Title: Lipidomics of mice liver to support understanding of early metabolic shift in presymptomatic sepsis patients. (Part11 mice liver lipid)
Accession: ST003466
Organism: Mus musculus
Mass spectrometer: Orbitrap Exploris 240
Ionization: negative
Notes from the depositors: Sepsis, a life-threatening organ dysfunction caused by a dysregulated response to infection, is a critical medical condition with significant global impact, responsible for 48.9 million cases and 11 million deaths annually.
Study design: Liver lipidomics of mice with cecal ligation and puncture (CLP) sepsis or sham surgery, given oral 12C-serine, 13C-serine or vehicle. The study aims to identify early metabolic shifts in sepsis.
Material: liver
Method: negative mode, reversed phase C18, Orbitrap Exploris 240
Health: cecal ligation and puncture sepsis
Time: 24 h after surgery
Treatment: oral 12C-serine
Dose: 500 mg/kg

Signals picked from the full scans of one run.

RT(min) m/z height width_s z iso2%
10.47 1163.434 9.9e4 8 - -
10.47 277.184 9.7e4 13 - -
10.47 1038.230 8.9e4 11 1 -
10.47 206.966 8.4e4 3 - -
10.47 1123.133 8.3e4 6 - -
10.47 984.456 7.0e4 16 - -
10.48 297.153 1.8e5 18 - -
10.48 955.460 1.4e5 9 - -
10.48 950.508 1.3e5 12 - -
10.48 943.569 1.1e5 8 - -
10.48 866.463 9.5e4 12 - -
10.48 492.362 9.4e4 9 - -
10.48 924.457 7.1e4 13 - -
10.49 203.087 2.8e5 11 - -
10.49 892.484 2.3e5 15 - -
10.49 948.508 2.1e5 15 - -
10.49 996.501 1.9e5 12 - -
10.49 979.501 1.4e5 9 - -
10.49 948.456 1.3e5 16 1 -
10.49 827.498 1.2e5 14 - -
10.49 944.440 6.0e4 8 - -
10.50 315.075 3.2e5 9 1 -
10.50 201.071 1.9e5 9 - -
10.50 1048.444 1.6e5 15 1 -
10.50 913.481 1.6e5 14 - -
10.50 744.546 1.4e5 14 - -
10.50 830.541 1.4e5 12 - -
10.50 1028.460 1.0e5 17 - -
10.50 1016.427 8.1e4 17 - -
10.50 1040.230 7.2e4 11 - -
10.50 1044.435 6.9e4 9 - -
10.50 312.172 6.5e4 7 - -
10.51 914.472 2.4e5 12 1 48
10.51 957.466 2.3e5 3 1 -
10.51 1025.448 1.9e5 13 - -
10.51 512.166 1.6e5 9 - -
10.51 1087.424 1.2e5 10 - -
10.51 810.525 1.2e5 14 - -
10.51 956.455 1.1e5 16 - -
10.51 790.538 9.1e4 4 - -
